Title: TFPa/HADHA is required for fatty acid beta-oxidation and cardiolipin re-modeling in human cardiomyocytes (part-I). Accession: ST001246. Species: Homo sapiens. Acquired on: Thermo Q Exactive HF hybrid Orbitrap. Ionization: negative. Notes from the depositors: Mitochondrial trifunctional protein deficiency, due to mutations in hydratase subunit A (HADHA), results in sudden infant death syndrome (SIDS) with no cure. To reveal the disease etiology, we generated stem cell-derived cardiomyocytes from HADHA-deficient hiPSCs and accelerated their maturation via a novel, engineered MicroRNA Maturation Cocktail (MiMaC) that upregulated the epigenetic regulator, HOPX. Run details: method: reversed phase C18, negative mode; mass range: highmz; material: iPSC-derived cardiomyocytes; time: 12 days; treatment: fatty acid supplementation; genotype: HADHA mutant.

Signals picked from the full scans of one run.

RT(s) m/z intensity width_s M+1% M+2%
520 1485.9774 1.2e5 6 90 52
520 1600.9898 8.3e4 6 - -
520 1546.9813 7.0e4 5 88 -
520 1467.0099 6.4e4 5 - -
520 1688.0055 5.5e4 4 108 -
520 1628.9872 3.5e4 5 98 -
520 1593.9920 3.2e4 4 - -
520 1548.3838 3.0e4 3 - -
520 1691.9746 3.0e4 3 - -
520 1703.9598 2.6e4 3 - -
520 1625.9330 2.5e4 2 73 -
520 1618.9466 2.3e4 3 - -
520 1623.9255 2.1e4 3 102 -
521 1606.0016 1.9e5 5 101 -
521 1466.0040 1.6e5 5 - -
521 1608.9774 1.5e5 5 67 -
521 1433.9859 1.3e5 7 95 -
521 1592.9901 5.8e4 5 - -
521 1376.9577 4.7e4 6 28 -
521 1480.9038 4.4e4 5 - -
521 1455.9736 4.3e4 5 109 -
521 1627.9826 4.1e4 5 - -
521 1667.9502 4.0e4 6 - -
521 1545.9766 7.8e4 6 - -
521 1586.9807 7.6e4 5 85 -
521 1502.2367 3.8e4 4 88 40
521 1673.9851 3.5e4 4 - -
521 1685.9471 2.8e4 3 - -
521 1689.9995 2.6e4 4 - -
521 1670.9409 2.2e4 4 - -
521 1682.9905 3.9e4 5 - -
521 1443.9298 4.3e4 5 - -
522 1599.9886 7.9e4 9 - -
522 1613.9653 2.2e4 1 - -
522 1591.9728 4.0e4 2 - -
522 1481.9022 4.6e4 4 - -
522 1501.7858 3.0e4 5 101 -
522 1297.8895 2.8e4 4 - -
523 1550.0131 1.2e5 3 - -
523 1585.9605 7.2e4 7 - -
523 1479.9048 5.0e4 4 - -
523 1296.8851 3.9e4 4 - -
523 1487.9739 2.9e4 1 - -
523 1563.8834 2.7e4 3 - -
523 1271.8760 2.1e4 4 - -
523 1505.9222 1.4e5 4 117 89
523 1510.9504 8.8e4 5 - -
523 1611.9753 7.9e4 4 97 -
523 1552.0193 5.3e4 3 45 -
523 1379.9878 3.8e4 1 - -
523 1588.9221 3.5e4 3 - -
523 1567.9687 3.3e4 3 - -
523 1653.9437 3.1e4 2 - -
523 1484.9360 2.8e4 2 - -
523 1694.9585 2.2e4 1 - -
524 1692.9546 2.5e4 2 - -
524 1696.9372 2.3e4 2 - -
524 1545.9605 4.2e4 2 - -
524 1529.9438 1.8e5 5 108 -
524 1613.9412 1.2e5 2 86 71
524 1516.9530 1.1e5 4 - -
524 1431.0011 1.1e5 5 - -
524 1511.9568 8.2e4 4 - -
524 1508.9181 7.4e4 4 - -
524 1616.9252 6.5e4 4 107 -
524 1597.9563 6.4e4 4 107 -
524 1514.9610 5.5e4 2 - -
524 1680.9644 3.6e4 2 - -
524 1654.9503 3.2e4 2 - -
524 1528.9261 3.0e4 4 - -
524 1270.8683 2.6e4 4 - -
525 1409.9785 7.8e4 8 - -
525 1641.9511 5.7e4 1 - -
525 1634.9579 4.8e4 2 - -
525 1590.9074 4.5e4 4 99 -
525 1636.9427 3.8e4 4 - -
525 1534.9348 1.9e5 7 - -
525 1515.9473 1.3e5 5 - -
525 1435.9978 1.0e5 9 - -
525 1517.9574 5.7e4 4 - -
525 1589.9043 5.0e4 3 - -
525 1444.9367 4.7e4 8 - -
525 1705.9723 4.7e4 3 - -
525 1564.9525 4.6e4 2 - -
525 1548.9063 4.0e4 2 - -
525 1570.9443 3.8e4 3 - -
525 1528.9362 3.0e4 3 - -
525 1699.9418 2.8e4 1 - -
526 1410.9891 7.4e4 5 - -
526 1637.9889 1.8e5 6 98 -
526 1470.9544 1.8e5 8 - -
526 1553.9323 1.4e5 5 53 -
526 1624.9757 1.2e5 9 - -
526 1458.4676 8.0e4 3 101 -
526 1474.4677 7.6e4 2 - -
526 1514.9755 5.3e4 2 - -
526 1512.9634 5.2e4 4 - -
526 1544.9780 5.1e4 7 - -
526 1655.9503 4.8e4 2 - -
526 1222.9116 4.0e4 7 - -
527 1631.9692 1.8e5 8 102 53
527 1571.9483 9.6e4 6 81 -
527 1453.7880 1.7e5 5 - -
527 1451.7192 1.4e5 4 - -
527 1535.9480 1.3e5 8 - -
527 1617.9564 9.2e4 2 87 -
527 1453.7275 6.7e4 2 - -
527 1567.9396 6.3e4 4 115 -
527 1451.6619 6.2e4 3 - -
527 1526.9086 5.1e4 4 107 -
527 1489.9408 1.9e5 7 98 -
527 1623.9665 1.6e5 6 - -
527 1552.9246 1.5e5 5 - -
527 1472.4690 1.3e5 5 - -
527 1625.9730 7.6e4 5 - -
527 1513.9668 6.6e4 6 - -
527 1573.8994 2.9e4 3 - -
528 1563.9545 4.1e4 4 - -
528 1464.4846 5.9e4 4 - -
528 1481.4624 3.6e4 3 - -
528 1491.9498 1.1e5 6 54 -
528 1468.3460 2.9e4 4 - -
529 1436.9730 7.5e4 2 - -
529 1452.2719 1.6e5 5 217 -
529 1484.4816 1.4e5 5 102 -
529 1453.8303 1.2e5 4 - -
529 1459.0070 8.5e4 3 - -
529 1574.9050 5.6e4 3 - -
529 1223.9120 3.5e4 7 - -
529 1654.9456 3.1e4 2 - -
529 1578.9599 1.2e5 7 - -
529 1437.9679 7.1e4 2 - -
529 1463.4751 6.5e4 6 - -
529 1454.1756 1.4e5 5 - -
529 1479.1918 1.2e5 4 - -
529 1406.7896 4.7e4 1 - -
530 1464.9889 6.3e4 3 - -
530 1487.4879 2.1e4 3 - -
530 1610.9457 2.5e4 2 - -
531 1477.7893 1.5e5 6 101 41
531 1518.9720 3.5e4 5 - -
531 1478.2329 1.4e5 6 94 -
531 1552.9393 7.4e4 4 - -
531 1679.9669 5.1e4 5 - -
531 1527.9179 2.1e4 4 - -
531 1516.9613 1.0e5 6 - -
531 1538.9726 7.5e4 2 - -
531 1653.9421 4.0e4 1 - -
531 1534.9320 9.1e4 4 - -
531 1497.4831 6.4e4 2 - -
531 1636.9529 4.6e4 1 - -
531 1487.9923 4.6e4 2 - -
532 1478.8392 9.6e4 2 - -
532 1649.9822 8.2e4 5 - -
532 1517.9683 7.7e4 6 - -
532 1480.2395 7.5e4 3 - -
532 1619.9485 5.9e4 1 - -
532 1667.9732 5.0e4 1 - -
532 1597.9660 4.9e4 6 92 -
532 1625.9951 4.4e4 1 - -
532 1593.9475 4.2e4 2 93 -
532 1719.9835 3.2e4 2 - -
532 1655.9457 3.2e4 5 - -
532 1591.8956 2.9e4 2 - -
532 1493.9575 2.6e4 2 - -
532 1560.9536 1.8e5 6 56 -
532 1577.9831 1.6e5 7 - -
532 1563.9911 1.3e5 6 - -
532 1508.0414 1.2e5 6 26 -
532 1515.9582 1.2e5 6 - -
532 1664.0064 1.1e5 5 - -
532 1569.9906 8.3e4 4 40 -
532 1641.9533 7.7e4 5 - -
532 1659.9893 7.0e4 2 - -
532 1616.9158 6.3e4 4 - -
532 1605.9815 5.7e4 4 - -
532 1662.9563 3.9e4 1 - -
532 1680.9709 3.5e4 5 - -
532 1278.9791 3.0e4 2 - -
532 1555.0449 2.5e4 4 - -
533 1414.9845 1.1e5 6 - -
533 1483.9975 7.9e4 5 - -
533 1651.9897 6.0e4 3 - -
533 1279.9889 4.2e4 2 - -
533 1654.9487 2.9e4 2 - -
533 1408.9686 2.7e4 2 - -
533 1620.9465 3.5e4 4 - -
533 1628.0267 2.5e4 1 - -
533 1601.9927 4.4e4 4 95 -
533 1600.9157 4.1e4 3 - -
533 1519.9648 2.7e4 2 - -
533 1521.9756 1.6e5 5 94 -
533 1567.9800 1.6e5 6 111 -
533 1413.9805 1.2e5 6 - -
533 1665.0077 1.1e5 5 63 -
533 1650.9861 9.1e4 4 - -
533 1564.9957 6.6e4 5 - -
533 1611.9923 5.0e4 10 - -
533 1374.9501 4.7e4 2 - -
533 1615.9184 4.7e4 4 - -
533 1626.0111 3.8e4 2 - -
533 1606.9716 3.3e4 5 - -
533 1595.9718 3.2e4 2 - -
533 1717.9635 3.1e4 2 - -
533 1682.9587 3.1e4 3 - -
533 1387.9590 3.0e4 3 87 -
533 1562.9854 1.5e5 5 - -
533 1657.9858 9.8e4 5 88 -
533 1639.9613 9.4e4 4 106 -
533 1642.9345 6.7e4 4 104 71
533 1415.9863 5.7e4 6 40 -
533 1548.9915 4.3e4 1 - -
533 1731.9814 4.2e4 3 - -
533 1588.9995 3.8e4 4 - -
533 1725.9569 3.7e4 2 81 -
533 1573.9192 3.3e4 2 - -
533 1737.9277 2.9e4 2 - -
533 1701.9259 2.8e4 1 - -
533 1746.0047 2.4e4 3 - -
534 1660.9725 3.7e4 4 123 -
534 1722.9617 2.7e4 2 - -
534 1672.9621 2.5e4 2 - -
534 1683.9862 2.4e4 3 130 -
534 1635.9500 4.8e4 6 - -
534 1681.9612 3.5e4 4 - -
534 1686.9876 3.0e4 3 91 81
534 1656.9319 2.1e4 1 - -
534 1603.9805 8.3e4 6 85 -
534 1608.0186 7.7e4 10 90 -
534 1373.9490 5.5e4 5 - -
534 1540.9775 3.2e4 6 - -
534 1668.9703 3.2e4 6 107 -
534 1565.9998 3.0e4 5 - -
534 1718.9661 2.5e4 1 - -
534 1627.9424 2.3e4 3 97 -
534 1646.9576 2.3e4 3 - -
534 1666.9844 6.5e4 5 - -
534 1483.9993 5.9e4 5 68 -
534 1593.9791 2.6e4 2 - -
534 1721.9604 2.3e4 3 - -
534 1732.9899 3.1e4 3 76 -
534 1690.0035 2.3e4 4 - -
535 1685.9857 3.2e4 4 - -
535 1595.0010 2.6e4 1 - -
536 1443.0066 3.4e4 6 - -
536 1665.9923 2.9e4 3 - -
537 1606.9832 2.3e4 2 - -
538 1486.0200 6.0e4 5 78 -
538 1635.3932 5.4e4 3 104 101
538 1634.3927 2.9e4 3 - -
538 1462.0064 1.5e5 8 54 -
538 1409.9875 1.2e5 4 84 -
538 1487.9982 8.9e4 5 89 -
538 1482.9906 7.9e4 4 - -
538 1349.9492 7.7e4 5 77 -
538 1431.9684 4.6e4 3 74 -
538 1618.4030 3.0e4 3 126 -
538 1595.0069 2.8e4 5 - -
538 1607.3749 2.5e4 2 150 -
538 1605.9648 2.3e4 4 - -
539 1469.0235 4.2e4 5 18 -
539 1490.0126 4.1e4 5 - -
539 1691.0215 2.8e4 7 - -
539 1612.9941 2.8e4 11 - -
539 1371.9309 2.7e4 5 84 -
540 1610.9945 6.1e4 9 - -
540 1610.0155 4.7e4 11 - -
540 1547.9933 3.5e4 9 - -
540 1594.0050 3.4e4 8 - -
540 1351.9569 2.8e4 6 42 -
540 1641.9348 2.2e4 3 - -
540 1494.0425 2.2e4 4 - -
541 1533.0621 2.7e4 3 18 -
542 1532.0554 8.9e4 5 - -
542 1554.0426 3.4e4 5 - -
543 1552.0307 8.2e4 5 - -
543 1492.0346 3.5e4 5 107 -
543 1458.9902 3.2e4 6 - -
543 1437.0072 1.2e5 8 - -
543 1378.9767 5.4e4 5 - -
543 1481.9204 4.1e4 3 127 -
543 1607.9956 3.8e4 1 - -
543 1445.9458 2.8e4 6 - -
543 1565.8891 2.6e4 2 106 100
543 1632.9591 2.3e4 2 - -
544 1397.9465 1.1e5 8 109 -
544 1553.0324 8.4e4 5 - -
544 1615.9815 3.9e4 2 - -
544 1446.9513 3.6e4 5 - -
544 1588.9747 2.6e4 3 - -
544 1545.9710 2.1e4 2 - -
544 1590.9363 4.2e4 5 - -
545 1506.9476 4.4e4 1 - -
545 1717.9782 2.3e4 4 - -
545 1441.0052 2.1e4 2 - -
545 1377.9719 1.4e5 7 - -
545 1472.9634 1.4e5 4 - -
545 1517.9651 1.1e5 4 83 46
545 1613.9913 9.6e4 1 85 -
545 1581.9899 9.1e4 1 - -
545 1512.9672 9.0e4 5 80 47
545 1554.9578 7.6e4 6 - -
545 1635.9880 7.2e4 4 - -
545 1593.9173 6.9e4 5 66 67
545 1599.9677 6.7e4 4 79 -
545 1608.9776 6.4e4 3 74 -
545 1428.2064 6.2e4 4 82 -
545 1591.9261 5.4e4 2 - -
545 1411.9988 5.3e4 9 72 -
545 1642.9663 5.1e4 2 - -
545 1556.9465 5.1e4 7 - -
545 1427.7871 4.9e4 3 107 -
545 1575.9922 4.6e4 2 - -
545 1483.9169 4.4e4 4 - -
545 1465.9456 4.1e4 1 84 41
545 1695.9737 3.6e4 1 - -
545 1379.9869 3.6e4 9 - -
545 1528.9388 3.6e4 5 122 69
545 1629.9511 3.5e4 2 - -
545 1571.9542 3.5e4 4 - -
545 1675.9425 3.0e4 2 - -
545 1700.9524 2.9e4 2 - -
545 1681.9670 2.8e4 4 106 -
545 1567.9826 2.6e4 1 - -
545 1620.9473 4.5e4 2 - -
546 1673.9334 2.1e4 3 - -
546 1638.9501 3.8e4 4 - -
547 1592.9106 5.0e4 6 - -
547 1724.9706 3.5e4 2 - -
547 1662.9875 3.3e4 6 - -
547 1527.9335 3.3e4 4 - -
547 1674.9272 2.9e4 4 - -
547 1549.9211 2.5e4 4 - -
547 1715.9669 2.3e4 2 - -
547 1562.9736 1.4e5 8 - -
547 1612.9518 3.4e4 4 - -
547 1636.9697 3.2e4 2 - -
547 1647.9536 2.6e4 3 93 -
547 1628.9914 2.1e4 1 - -
547 1460.4777 2.1e4 1 - -
547 1625.9812 1.1e5 6 93 58
547 1615.9550 9.4e4 3 107 88
547 1576.9268 4.3e4 5 56 -
547 1595.9461 4.0e4 5 79 46
547 1455.2919 3.3e4 5 - -
547 1469.3765 2.5e4 2 - -
547 1486.3835 2.2e4 1 - -
547 1718.9667 2.2e4 1 - -
547 1685.9410 2.2e4 1 - -
547 1536.9501 1.7e5 5 53 -
547 1640.0048 1.5e5 4 106 55
547 1538.9873 1.5e5 6 88 42
547 1454.8004 1.0e5 5 - -
547 1580.9811 9.3e4 8 - -
547 1438.0124 8.8e4 7 58 -
547 1491.9525 8.3e4 5 99 52
547 1454.8429 7.7e4 5 - -
547 1655.9641 5.0e4 6 74 80
547 1454.7385 4.0e4 4 262 -
547 1701.9567 3.7e4 1 - -
547 1629.9574 3.6e4 1 - -
547 1708.9907 3.6e4 6 78 -
547 1476.2133 3.5e4 1 - -
547 1569.9860 3.2e4 1 - -
547 1679.9635 3.1e4 1 - -
547 1473.4856 3.1e4 2 - -
547 1697.9639 2.9e4 4 87 -
547 1659.9779 2.9e4 2 - -
547 1589.9709 2.9e4 2 - -
547 1475.7745 2.7e4 4 - -
547 1609.9473 2.6e4 2 131 -
547 1550.9265 2.6e4 2 - -
547 1224.9143 2.4e4 3 - -
547 1454.2290 1.1e5 5 91 41
547 1633.9833 1.1e5 3 75 -
547 1573.9632 7.1e4 5 65 -
547 1618.9332 6.9e4 6 105 -
547 1602.0235 4.9e4 4 102 -
547 1661.0024 4.3e4 2 102 -
547 1516.9893 3.3e4 3 - -
547 1721.9893 3.2e4 1 82 -
547 1673.9290 3.0e4 1 - -
547 1663.9827 3.0e4 5 - -
547 1487.0098 2.6e4 2 - -
547 1557.0652 2.1e4 2 - -
548 1486.4978 2.8e4 2 - -
548 1716.9806 2.3e4 4 - -
548 1683.9495 2.1e4 2 - -
548 1707.9892 3.3e4 4 - -
548 1474.4916 2.1e4 1 - -
549 1578.0009 8.8e4 6 84 -
549 1565.0031 8.0e4 6 - -
549 1666.0246 6.3e4 6 - -
549 1661.0094 4.1e4 5 - -
549 1575.9283 3.4e4 4 - -
549 1465.0233 3.3e4 1 - -
549 1719.9739 2.9e4 2 - -
549 1700.9448 2.5e4 1 - -
549 1654.0004 2.4e4 3 - -
549 1597.9641 2.1e4 2 - -
